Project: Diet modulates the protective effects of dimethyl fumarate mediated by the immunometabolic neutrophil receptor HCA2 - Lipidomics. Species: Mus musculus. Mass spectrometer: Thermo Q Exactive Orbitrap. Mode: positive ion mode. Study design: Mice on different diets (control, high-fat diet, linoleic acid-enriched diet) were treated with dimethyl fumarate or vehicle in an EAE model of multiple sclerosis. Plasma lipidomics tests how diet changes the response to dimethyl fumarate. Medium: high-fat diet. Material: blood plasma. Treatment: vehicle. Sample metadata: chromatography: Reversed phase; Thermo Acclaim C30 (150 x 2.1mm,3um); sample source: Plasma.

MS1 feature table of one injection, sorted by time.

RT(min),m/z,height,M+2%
7.67,1445.103,1.2e6,-
7.67,825.584,1.2e6,-
7.67,1658.111,1.2e6,-
7.67,1602.074,1.0e6,-
7.67,1003.192,9.4e5,-
7.67,719.459,7.6e5,-
7.67,1626.068,7.5e5,-
7.67,1339.009,7.4e5,-
7.67,1170.826,6.6e5,-
7.67,766.534,6.1e5,-
7.67,815.598,4.3e5,-
7.73,896.535,9.8e6,21
7.73,1609.602,5.8e6,-
7.73,1206.321,5.1e6,-
7.73,1231.330,4.4e6,-
7.73,844.521,4.1e6,-
7.73,1652.079,3.7e6,-
7.73,1584.595,3.2e6,-
7.73,1644.096,2.9e6,-
7.73,1702.096,2.6e6,-
7.73,788.519,2.6e6,-
7.73,2012.380,2.3e6,-
7.73,1240.318,2.1e6,-
7.73,1987.876,1.8e6,-
7.73,829.047,1.8e6,-
7.73,738.504,1.5e6,-
7.73,1627.073,1.4e6,-
7.73,964.521,1.2e6,-
7.73,1389.025,1.0e6,-
7.73,793.052,9.5e5,-
7.73,1215.307,8.4e5,-
7.73,865.618,8.3e5,-
7.73,1677.080,7.9e5,-
7.73,1605.088,7.9e5,-
7.73,1246.805,7.8e5,-
7.79,818.565,3.0e6,-
7.79,734.574,1.8e6,-
7.79,980.680,1.2e6,-
7.79,886.505,8.6e5,-
7.79,796.514,5.1e5,-
7.84,881.512,7.9e6,-
7.84,1709.050,1.7e6,-
7.84,802.591,1.3e6,-
7.84,1648.078,7.8e5,-
7.84,958.664,6.5e5,-
7.89,1560.092,8.2e6,-
7.89,859.529,7.4e6,-
7.89,1663.067,4.9e6,88
7.89,1208.332,3.7e6,-
7.89,1182.820,3.2e6,-
7.89,1685.051,2.5e6,-
7.89,1598.106,2.1e6,-
7.89,1194.321,2.0e6,-
7.89,718.535,1.6e6,-
7.89,1624.587,1.6e6,-
7.89,1719.058,1.1e6,-
7.89,1623.090,1.1e6,-
7.89,715.574,9.3e5,-
7.89,1672.078,7.8e5,-
7.93,1586.610,9.6e6,-
7.93,1641.085,9.5e6,59
7.93,1610.106,9.1e6,-
7.93,738.540,4.5e6,-
7.93,820.523,4.2e6,22
7.93,1654.094,3.3e6,54
7.93,2369.672,3.0e6,-
7.93,1620.603,2.4e6,-
7.93,1573.101,2.3e6,-
7.93,794.056,2.1e6,-
7.93,805.053,2.0e6,-
7.93,2011.883,1.9e6,-
7.93,1229.324,1.8e6,-
7.93,1208.832,1.5e6,-
7.93,1989.383,1.5e6,-
7.93,2026.869,1.5e6,-
7.93,2392.668,1.4e6,-
7.93,1965.887,1.3e6,-
7.93,1627.097,1.3e6,108
7.93,1638.593,1.2e6,-
7.93,1603.084,1.1e6,-
7.93,1615.586,1.0e6,-
7.93,1651.082,1.0e6,-
7.93,1678.088,9.5e5,-
7.93,915.139,9.5e5,-
7.93,937.154,9.1e5,-
7.93,2043.866,7.9e5,-
7.93,1257.803,5.8e5,-
7.93,1579.093,5.0e5,-
7.99,1638.145,1.0e7,-
7.99,1195.329,9.1e6,-
7.99,1667.104,7.7e6,55
7.99,885.546,5.2e6,16
7.99,586.436,3.8e6,-
7.99,1689.082,3.7e6,56
7.99,1550.112,3.6e6,-
7.99,1660.126,3.0e6,-
7.99,907.530,2.5e6,-
7.99,1711.064,2.2e6,62
7.99,1552.120,1.6e6,-
7.99,1547.087,1.3e6,-
7.99,1363.014,1.1e6,59
7.99,1629.592,9.3e5,-
7.99,745.480,8.6e5,-
7.99,1715.096,7.8e5,-
8.05,852.558,9.6e6,-
8.05,872.536,8.7e6,16
8.05,835.532,3.7e6,-
8.05,1617.090,3.5e6,48
8.05,764.522,3.3e6,-
8.05,779.606,1.3e6,-
8.05,889.525,1.2e6,-
8.05,1661.050,8.0e5,-
8.05,929.508,7.0e5,-
8.11,857.517,4.1e6,-
8.11,790.535,2.2e6,-
8.11,1639.066,1.4e6,-
8.11,866.623,7.5e5,-
8.11,1008.511,5.7e5,-
8.17,878.568,1.1e7,-
8.17,816.549,4.3e6,-
8.17,1476.855,2.9e6,44
8.17,623.503,2.7e6,-
8.17,882.598,1.6e6,-
8.17,1493.882,1.6e6,43
8.17,1498.838,1.5e6,-
8.17,764.557,1.3e6,-
8.17,839.552,1.2e6,-
8.17,940.523,1.0e6,-
8.17,792.609,1.0e6,-
8.22,740.558,8.7e6,-
8.22,883.530,3.6e6,-
8.22,861.543,2.3e6,-
8.22,905.512,1.7e6,-
8.22,791.603,1.1e6,-
8.22,752.519,4.9e5,-
8.27,740.522,7.5e6,13
8.27,846.521,5.0e6,-
8.27,816.589,3.5e6,-
8.27,714.542,2.2e6,-
8.27,1500.101,1.8e6,-
8.27,794.512,1.7e6,-
8.27,1526.111,1.6e6,-
8.27,863.509,7.6e5,-
8.32,805.619,8.5e6,-
8.32,827.599,2.4e6,-
8.32,898.547,1.9e6,-
8.32,1548.096,1.5e6,-
8.32,1983.348,1.2e6,-
8.32,800.581,1.1e6,-
8.32,649.518,8.8e5,-
8.32,750.564,8.2e5,-
8.38,766.573,5.7e6,-
8.38,1610.108,5.2e6,-
8.38,792.550,2.8e6,-
8.38,1652.083,1.0e6,-
8.42,1588.127,1.1e7,-
8.42,1428.121,1.0e7,44
8.42,1562.110,9.6e6,-
8.42,1583.617,6.8e6,-
8.42,1584.109,6.2e6,-
8.42,1532.621,6.1e6,-
8.42,1179.832,5.5e6,-
8.42,1576.127,5.0e6,68
8.42,685.562,4.6e6,-
8.42,1599.107,4.3e6,-
8.42,1550.109,4.1e6,83
8.42,1485.134,4.1e6,-
8.42,1129.337,3.9e6,-
8.42,790.575,3.6e6,-
8.42,1481.112,3.6e6,-
8.42,1521.124,3.3e6,-
8.42,1507.116,3.2e6,-
8.42,1571.618,2.8e6,-
8.42,1598.117,2.5e6,-
8.42,571.550,2.4e6,-
8.42,1574.116,2.3e6,-
8.42,1617.609,2.1e6,-
8.42,1474.139,2.0e6,-
8.42,752.555,2.0e6,-
8.42,1703.100,2.0e6,-
8.42,1232.836,1.6e6,-
8.42,594.485,1.4e6,-
8.42,1624.629,1.3e6,-
8.42,1668.102,8.9e5,-
8.42,1622.613,8.0e5,-
8.48,716.556,4.5e6,-
8.48,844.520,3.3e6,-
8.48,2338.685,2.8e6,-
8.48,703.625,2.2e6,-
8.48,1169.345,1.6e6,-
8.55,1660.124,7.7e6,76
8.55,776.577,6.0e6,-
8.55,1557.131,5.8e6,-
8.55,802.594,5.3e6,-
8.55,896.535,5.0e6,-
8.55,1513.095,2.5e6,-
8.55,832.500,2.4e6,-
8.55,1596.126,2.1e6,-
8.55,793.547,2.0e6,-
8.55,1244.839,1.8e6,-
8.55,1648.123,1.5e6,-
8.55,1220.340,1.0e6,-
8.55,865.620,7.5e5,-
8.59,599.502,6.2e6,-
8.59,728.519,4.3e6,-
8.59,1664.160,4.3e6,66
8.59,880.578,1.9e6,-
8.59,1688.152,1.3e6,-
8.65,742.572,2.0e6,-
8.69,625.518,7.1e6,-
8.69,796.582,6.0e6,-
8.69,826.595,3.9e6,-
8.69,841.569,2.8e6,-
8.76,1520.207,7.5e6,43
8.76,1195.329,7.0e6,-
8.76,1196.838,3.5e6,-
8.76,820.526,2.4e6,-
8.76,872.536,2.1e6,-
8.81,2346.188,9.7e6,-
8.81,1575.120,7.8e6,-
8.81,2356.675,6.0e6,-
8.81,1954.905,5.9e6,-
8.81,1184.842,5.8e6,-
8.81,764.522,4.5e6,-
8.81,1975.388,2.6e6,-
8.87,1968.411,1.1e7,-
8.87,1979.905,8.8e6,-
8.87,1979.402,8.3e6,-
8.87,2360.195,7.6e6,-
8.87,575.502,3.9e6,-
8.87,2761.456,3.3e6,-
8.87,1606.102,2.7e6,-
8.87,2761.962,2.3e6,-
8.93,1588.626,7.8e6,-
8.93,768.590,6.9e6,-
8.93,809.665,6.7e6,-
8.93,1991.398,6.1e6,-
8.93,1990.902,6.1e6,-
8.93,1981.920,5.9e6,-
8.93,2393.685,5.0e6,-
8.93,1599.617,4.8e6,-
8.93,1601.127,3.6e6,-
8.93,2380.676,2.7e6,-
8.93,2363.686,2.6e6,-
8.93,1549.106,2.1e6,-
8.97,1562.108,8.7e6,-
8.97,601.517,6.1e6,-
8.97,2334.181,3.5e6,-
8.97,821.582,3.5e6,-
9.03,1932.416,6.1e6,-
9.03,1490.111,3.4e6,-
9.03,1942.393,2.9e6,-
9.08,1921.426,9.0e6,-
9.08,379.027,5.9e6,-
9.08,379.277,5.4e6,-
9.08,1148.843,5.1e6,-
9.14,2295.672,1.0e7,-
9.14,1917.388,8.6e6,-
9.14,1538.609,8.3e6,88
9.14,1527.114,6.7e6,-
9.14,705.587,6.4e6,-
9.14,1568.594,5.7e6,-
9.14,758.436,5.5e6,-
9.14,1909.427,5.3e6,-
9.14,2703.996,2.0e6,-
9.20,790.572,1.1e7,-
9.20,1929.893,7.6e6,-
9.20,1582.101,7.6e6,-
9.20,1932.917,6.3e6,-
9.20,1933.413,6.2e6,-
9.20,2308.679,5.7e6,-
9.20,2312.705,5.3e6,-
9.20,1159.829,4.5e6,-
9.20,1940.907,3.7e6,-
9.20,796.521,3.0e6,-
9.20,2313.210,2.7e6,-
9.20,2307.682,2.0e6,-
9.26,1551.619,1.0e7,-
9.26,1566.641,1.0e7,-
9.26,1498.081,1.0e7,-
9.26,2347.698,9.6e6,-
9.26,2334.690,8.7e6,-
9.26,2326.715,8.6e6,-
9.26,1942.901,7.6e6,-
9.26,1174.856,5.5e6,-
9.26,1947.428,5.2e6,-
9.26,1955.408,3.5e6,-
9.26,1161.348,3.3e6,-
9.26,2340.699,2.5e6,-
9.26,2345.683,1.5e6,-
9.31,599.501,7.7e6,-
9.31,1970.931,7.4e6,-
9.31,1577.135,7.3e6,-
9.31,2362.712,6.9e6,-
9.31,1971.426,6.2e6,-
9.31,2361.207,5.8e6,-
9.31,2374.711,5.2e6,49
9.31,1981.931,4.0e6,-
9.31,1591.648,3.3e6,-
9.31,1968.410,3.1e6,-
9.31,2359.695,2.8e6,-
9.31,2339.196,2.7e6,-
9.31,1978.412,2.6e6,-
9.31,816.592,2.6e6,-
9.31,2353.722,2.5e6,-
9.31,2003.915,2.1e6,-
9.31,651.531,1.8e6,-
9.31,1602.641,1.4e6,-
9.31,1950.406,1.4e6,-
9.31,1980.920,1.2e6,-
9.37,1550.114,1.1e7,-
9.37,1185.344,6.4e6,-
9.37,1172.338,5.0e6,-
9.37,860.617,4.3e6,-
9.37,1198.354,3.8e6,-
9.37,1173.845,3.5e6,-
9.37,846.596,1.8e6,-
9.41,842.625,7.5e6,-
9.41,717.591,6.8e6,-
9.41,1588.124,4.4e6,-
9.41,1633.119,2.4e6,-
9.41,805.551,2.2e6,-
9.46,1559.171,8.9e6,-
9.46,1534.159,8.6e6,-
9.46,1614.141,5.4e6,-
9.46,1211.358,1.1e6,-
9.51,1638.141,5.7e6,-
9.51,1605.167,4.6e6,-
9.51,1549.188,3.9e6,-
9.51,1599.153,2.1e6,-
9.58,1505.211,9.6e6,-
9.58,1555.148,5.7e6,-
9.58,751.600,4.7e6,-
9.58,1646.120,3.8e6,-
9.58,1662.149,2.3e6,-
9.65,1717.120,4.3e6,60
9.65,1530.141,3.8e6,68
9.65,1797.102,3.2e6,-
9.65,1495.142,2.6e6,-
9.71,601.518,9.8e6,-
9.71,1519.179,8.5e6,47
9.71,1600.166,7.1e6,65
9.71,1668.194,6.9e6,-
9.71,1721.152,6.3e6,-
9.71,1524.130,2.9e6,-
9.71,1693.115,2.2e6,-
9.71,1656.129,1.2e6,-
9.71,1525.191,1.2e6,-
9.76,1580.162,7.6e6,68
9.76,692.558,5.0e6,-
9.76,1664.156,2.6e6,81
9.76,931.525,1.7e6,-
9.76,766.501,1.3e6,-
9.76,898.552,1.2e6,-
9.76,1715.103,9.3e5,-
9.76,846.542,8.7e5,-
9.82,788.556,8.4e6,-
9.82,1606.176,7.4e6,40
9.82,1604.163,4.5e6,-
9.82,1659.139,2.9e6,58
9.82,1628.164,2.2e6,-
9.82,774.544,1.8e6,-
9.82,1681.123,1.4e6,-
9.82,1626.145,1.4e6,-
9.82,1636.148,1.3e6,-
9.82,1650.149,1.1e6,-
9.82,843.582,7.7e5,-
9.87,829.618,7.2e6,12
9.87,1647.133,3.6e6,-
9.87,1743.143,2.7e6,60
9.87,814.571,1.5e6,-
9.87,1729.129,1.3e6,-
9.87,1691.096,1.2e6,-
9.87,1564.120,9.6e5,-
9.87,1210.860,8.7e5,-
9.87,1621.104,8.3e5,-
9.93,907.528,3.4e6,-
9.93,844.621,1.9e6,-
9.93,812.543,1.4e6,-
9.93,975.517,9.6e5,-
9.98,780.552,1.1e7,-
9.98,570.547,7.9e6,-
9.98,625.519,5.5e6,-
9.98,701.409,4.3e6,-
9.98,1469.014,3.7e6,-
9.98,804.552,3.2e6,-
9.98,1495.026,3.2e6,-
9.98,1447.030,2.6e6,-
10.03,750.544,8.0e6,-
10.03,1431.036,2.3e6,-
10.03,886.630,2.1e6,-
10.03,609.524,1.9e6,-
10.03,429.372,1.3e6,-
10.03,848.535,1.2e6,-
10.03,875.558,1.1e6,-
10.03,752.554,7.8e5,-
10.09,764.558,1.1e7,-
10.09,1457.012,4.1e6,52
10.09,768.664,2.7e6,-
10.09,1435.031,2.1e6,-
